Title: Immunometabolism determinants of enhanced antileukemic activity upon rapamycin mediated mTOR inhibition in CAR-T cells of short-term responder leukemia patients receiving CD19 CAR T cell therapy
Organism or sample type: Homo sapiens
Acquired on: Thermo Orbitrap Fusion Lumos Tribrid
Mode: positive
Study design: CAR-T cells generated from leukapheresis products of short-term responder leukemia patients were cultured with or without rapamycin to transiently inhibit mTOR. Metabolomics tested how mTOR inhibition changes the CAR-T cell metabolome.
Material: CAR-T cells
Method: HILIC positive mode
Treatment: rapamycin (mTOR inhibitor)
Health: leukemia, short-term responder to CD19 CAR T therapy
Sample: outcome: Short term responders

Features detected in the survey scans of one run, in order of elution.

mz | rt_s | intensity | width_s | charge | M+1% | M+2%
482.4051 | 353 | 2.4e5 | 119 | - | - | -
218.1541 | 353 | 1.7e5 | 33 | - | - | -
795.5721 | 354 | 7.1e5 | 23 | - | - | -
92.0369 | 354 | 4.4e5 | 485 | - | - | -
496.4208 | 354 | 1.3e5 | 33 | - | - | -
585.5248 | 354 | 1.2e5 | 6 | - | - | -
364.2611 | 354 | 1.1e5 | 7 | - | - | -
139.0754 | 354 | 1.5e5 | 46 | - | - | -
103.1310 | 355 | 8.4e5 | 8 | - | - | -
210.1601 | 355 | 3.0e5 | 65 | - | - | -
148.1120 | 355 | 1.8e5 | 43 | - | - | -
262.1916 | 355 | 1.3e5 | 22 | - | - | -
445.1201 | 355 | 1.2e5 | 57 | - | - | -
181.0334 | 355 | 1.1e5 | 10 | - | - | -
766.5373 | 356 | 1.5e6 | 21 | 1 | 44 | -
121.9661 | 356 | 1.1e6 | 4 | - | - | -
81.0447 | 356 | 8.9e5 | 5 | - | - | -
100.0756 | 356 | 7.0e5 | 11 | - | - | -
144.9851 | 356 | 3.4e5 | 5 | - | - | -
81.6185 | 356 | 3.1e5 | 13 | - | - | -
730.5377 | 356 | 2.8e5 | 14 | - | - | -
81.7301 | 356 | 1.5e5 | 13 | - | - | -
151.1118 | 356 | 1.4e5 | 15 | - | - | -
85.3947 | 356 | 1.2e5 | 20 | - | - | -
97.0760 | 356 | 6.9e5 | 6 | - | - | -
703.5452 | 356 | 6.4e5 | 17 | - | - | -
81.6201 | 356 | 2.0e5 | 14 | - | - | -
750.5887 | 356 | 1.5e5 | 13 | - | - | -
139.0502 | 356 | 1.2e5 | 2 | - | - | -
815.6970 | 356 | 1.2e5 | 6 | - | - | -
706.5740 | 357 | 2.3e5 | 14 | - | - | -
625.5190 | 357 | 2.1e5 | 6 | - | - | -
90.0549 | 357 | 6.3e5 | 10 | - | - | -
195.1379 | 357 | 1.2e5 | 6 | - | - | -
737.5786 | 358 | 3.1e5 | 14 | - | - | -
179.1067 | 358 | 1.4e5 | 19 | - | - | -
138.0913 | 359 | 5.6e5 | 102 | - | - | -
765.5252 | 359 | 3.5e5 | 12 | - | - | -
704.5497 | 359 | 1.8e5 | 16 | - | - | -
101.0709 | 359 | 1.2e5 | 8 | - | - | -
181.1224 | 359 | 1.2e5 | 7 | - | - | -
754.5368 | 359 | 2.8e5 | 12 | 1 | 45 | -
561.5240 | 359 | 2.1e5 | 21 | - | - | -
230.0040 | 359 | 1.7e5 | 5 | - | - | -
707.5767 | 359 | 1.4e5 | 18 | - | - | -
194.1176 | 359 | 1.3e5 | 5 | - | - | -
293.2225 | 359 | 1.2e5 | 13 | - | - | -
111.0552 | 360 | 1.5e6 | 14 | - | - | -
700.5274 | 360 | 3.2e5 | 18 | 1 | 48 | -
199.1805 | 360 | 1.5e5 | 40 | - | - | -
336.2018 | 360 | 1.3e5 | 84 | - | - | -
184.1082 | 360 | 1.3e5 | 39 | - | - | -
144.9881 | 360 | 5.0e5 | 31 | - | - | -
99.0553 | 360 | 4.5e5 | 64 | - | - | -
178.2874 | 360 | 2.6e5 | 6 | - | - | -
121.9661 | 361 | 1.4e6 | 8 | - | - | -
764.5219 | 361 | 7.5e5 | 15 | - | - | -
105.9535 | 361 | 6.1e5 | 35 | - | - | -
187.9569 | 361 | 1.6e5 | 9 | - | - | -
722.5601 | 361 | 2.3e5 | 14 | - | - | -
254.1751 | 361 | 1.3e5 | 2 | - | - | -
205.1700 | 361 | 1.2e5 | 47 | - | - | -
75.0997 | 363 | 8.2e5 | 9 | - | - | -
81.0447 | 363 | 7.6e5 | 6 | - | - | -
144.9893 | 363 | 3.7e5 | 2 | - | - | -
668.4650 | 363 | 1.8e5 | 14 | - | - | -
147.0552 | 363 | 1.3e5 | 12 | - | - | -
96.0556 | 363 | 1.3e5 | 28 | - | - | -
90.0549 | 363 | 6.8e5 | 6 | - | - | -
299.0619 | 363 | 1.4e5 | 19 | - | - | -
137.0709 | 364 | 1.4e5 | 10 | - | - | -
101.0597 | 364 | 1.4e5 | 34 | - | - | -
800.6149 | 364 | 1.4e5 | 6 | - | - | -
692.5588 | 365 | 1.4e6 | 16 | 1 | 47 | 11
180.1019 | 365 | 1.5e5 | 17 | - | - | -
193.1224 | 365 | 1.3e5 | 13 | - | - | -
705.5265 | 365 | 1.2e5 | 18 | - | - | -
599.5038 | 365 | 1.7e5 | 17 | - | - | -
102.1239 | 365 | 1.4e5 | 4 | - | - | -
270.2429 | 365 | 1.3e5 | 19 | - | - | -
304.3001 | 365 | 1.2e5 | 11 | - | - | -
274.9553 | 366 | 1.4e5 | 6 | - | - | -
144.9754 | 367 | 2.4e5 | 4 | - | - | -
103.1311 | 367 | 1.4e6 | 3 | - | - | -
741.5257 | 367 | 5.6e5 | 16 | - | - | -
102.1306 | 368 | 4.3e5 | 19 | - | - | -
688.5263 | 368 | 1.2e5 | 17 | - | - | -
81.0447 | 368 | 7.8e5 | 4 | - | - | -
100.0757 | 368 | 7.4e5 | 6 | - | - | -
773.5873 | 368 | 3.2e5 | 19 | - | - | -
704.5212 | 368 | 2.1e5 | 20 | - | - | -
740.5225 | 369 | 1.0e6 | 16 | - | - | -
90.0549 | 369 | 7.6e5 | 5 | - | - | -
75.0997 | 369 | 7.4e5 | 6 | - | - | -
123.0553 | 369 | 1.7e5 | 57 | - | - | -
408.2234 | 369 | 1.2e5 | 5 | - | - | -
732.5891 | 369 | 2.1e5 | 11 | - | - | -
674.5118 | 369 | 2.1e5 | 17 | - | - | -
78.5040 | 369 | 1.3e5 | 14 | - | - | -
772.5824 | 371 | 7.3e5 | 20 | - | - | -
97.0760 | 371 | 6.0e5 | 6 | - | - | -
100.0756 | 371 | 5.7e5 | 3 | - | - | -
629.5498 | 371 | 2.0e5 | 18 | 1 | 46 | -
140.0455 | 371 | 1.2e5 | 15 | - | - | -
185.9587 | 371 | 3.6e5 | 11 | - | - | -
237.0905 | 371 | 2.6e5 | 30 | - | - | -
146.9872 | 371 | 1.7e5 | 11 | - | - | -
105.9535 | 372 | 5.5e5 | 61 | - | - | -
157.1335 | 372 | 1.4e5 | 45 | - | - | -
280.1907 | 372 | 1.2e5 | 50 | - | - | -
676.5259 | 372 | 1.2e5 | 11 | - | - | -
155.1066 | 372 | 1.2e5 | 14 | - | - | -
90.0549 | 373 | 8.7e5 | 4 | - | - | -
290.1603 | 373 | 1.7e5 | 53 | - | - | -
178.1227 | 373 | 1.7e5 | 28 | - | - | -
150.1125 | 373 | 1.3e5 | 49 | - | - | -
84.0444 | 374 | 1.6e5 | 79 | - | - | -
120.0807 | 375 | 5.7e5 | 19 | - | - | -
628.1948 | 375 | 1.5e5 | 27 | - | - | -
692.5227 | 375 | 2.1e5 | 17 | - | - | -
90.0549 | 376 | 7.8e5 | 4 | - | - | -
139.9879 | 376 | 1.2e5 | 22 | - | - | -
139.1230 | 376 | 7.7e5 | 30 | - | - | -
102.1311 | 376 | 3.8e5 | 20 | - | - | -
121.9661 | 377 | 1.2e6 | 9 | - | - | -
177.1387 | 377 | 5.2e5 | 73 | - | - | -
664.5277 | 378 | 5.9e5 | 13 | 1 | 48 | 12
165.1386 | 378 | 1.9e5 | 54 | - | - | -
270.1449 | 378 | 1.9e5 | 59 | - | - | -
180.1020 | 379 | 1.2e5 | 16 | - | - | -
81.0447 | 380 | 7.7e5 | 6 | - | - | -
118.0321 | 380 | 3.3e5 | 22 | - | - | -
704.5518 | 380 | 1.4e5 | 2 | - | - | -
473.2644 | 380 | 1.1e5 | 40 | - | - | -
90.0549 | 380 | 8.6e5 | 5 | - | - | -
100.0757 | 380 | 7.3e5 | 17 | - | - | -
138.0662 | 380 | 1.2e5 | 12 | - | - | -
72.0444 | 381 | 1.8e5 | 9 | - | - | -
152.1070 | 381 | 1.2e5 | 62 | - | - | -
179.1067 | 382 | 1.3e5 | 13 | - | - | -
679.5106 | 382 | 1.2e5 | 8 | - | - | -
605.5503 | 383 | 9.2e5 | 21 | 1 | 43 | 14
97.0760 | 383 | 6.1e5 | 22 | - | - | -
603.5349 | 383 | 5.8e5 | 23 | 1 | 40 | -
272.1857 | 383 | 2.1e5 | 16 | - | - | -
247.0939 | 383 | 2.0e5 | 39 | - | - | -
254.0243 | 383 | 1.4e5 | 52 | - | - | -
432.2382 | 383 | 1.3e5 | 27 | - | - | -
270.2429 | 383 | 1.1e5 | 14 | - | - | -
742.5377 | 384 | 7.8e5 | 21 | 1 | 49 | -
210.0091 | 384 | 3.0e5 | 74 | - | - | -
121.9661 | 384 | 1.2e6 | 7 | - | - | -
144.9886 | 384 | 3.3e5 | 13 | - | - | -
211.9931 | 385 | 2.4e5 | 60 | - | - | -
678.5066 | 385 | 2.0e5 | 13 | - | - | -
102.1220 | 385 | 1.7e5 | 5 | - | - | -
187.9569 | 385 | 1.7e5 | 17 | - | - | -
238.1438 | 385 | 1.2e5 | 19 | - | - | -
121.1012 | 386 | 1.8e5 | 80 | - | - | -
104.1344 | 386 | 1.1e5 | 46 | - | - | -
121.9661 | 386 | 1.2e6 | 5 | - | - | -
90.0549 | 386 | 6.9e5 | 19 | - | - | -
144.9886 | 386 | 3.1e5 | 23 | - | - | -
162.0661 | 386 | 2.4e5 | 63 | - | - | -
169.9659 | 386 | 1.6e5 | 64 | - | - | -
293.2225 | 386 | 1.3e5 | 53 | - | - | -
136.0618 | 387 | 6.6e5 | 15 | - | - | -
299.0619 | 387 | 1.2e5 | 25 | - | - | -
601.5192 | 387 | 1.3e5 | 25 | - | - | -
348.2019 | 388 | 1.2e5 | 9 | - | - | -
195.1380 | 388 | 1.2e5 | 41 | - | - | -
730.5381 | 389 | 1.9e5 | 16 | - | - | -
128.0818 | 390 | 1.7e5 | 29 | - | - | -
222.1490 | 390 | 1.7e5 | 64 | - | - | -
139.0754 | 390 | 1.4e5 | 32 | - | - | -
102.1317 | 390 | 4.8e5 | 55 | - | - | -
144.9898 | 390 | 2.9e5 | 4 | - | - | -
106.0732 | 390 | 1.3e5 | 14 | - | - | -
119.0855 | 391 | 1.4e5 | 74 | - | - | -
109.0648 | 391 | 1.4e5 | 12 | - | - | -
194.1176 | 391 | 1.3e5 | 24 | - | - | -
102.1236 | 392 | 2.5e5 | 8 | - | - | -
144.9754 | 392 | 2.3e5 | 5 | - | - | -
120.0808 | 392 | 1.1e6 | 20 | - | - | -
102.0550 | 392 | 2.3e5 | 45 | - | - | -
139.0502 | 392 | 1.5e5 | 20 | - | - | -
81.0447 | 393 | 7.0e5 | 5 | - | - | -
137.0458 | 394 | 3.1e5 | 23 | - | - | -
665.4606 | 394 | 1.5e5 | 59 | - | - | -
430.3890 | 394 | 1.4e5 | 45 | - | - | -
304.3002 | 394 | 1.2e5 | 10 | - | - | -
144.9897 | 394 | 3.2e5 | 4 | - | - | -
181.1337 | 394 | 1.2e5 | 25 | - | - | -
121.9661 | 395 | 1.3e6 | 6 | - | - | -
253.1182 | 395 | 1.5e5 | 9 | - | - | -
212.9915 | 395 | 1.1e5 | 37 | - | - | -
168.9825 | 395 | 1.7e5 | 70 | - | - | -
229.0199 | 395 | 1.2e5 | 9 | - | - | -
210.1125 | 395 | 1.2e5 | 13 | - | - | -
102.1309 | 396 | 6.6e5 | 34 | - | - | -
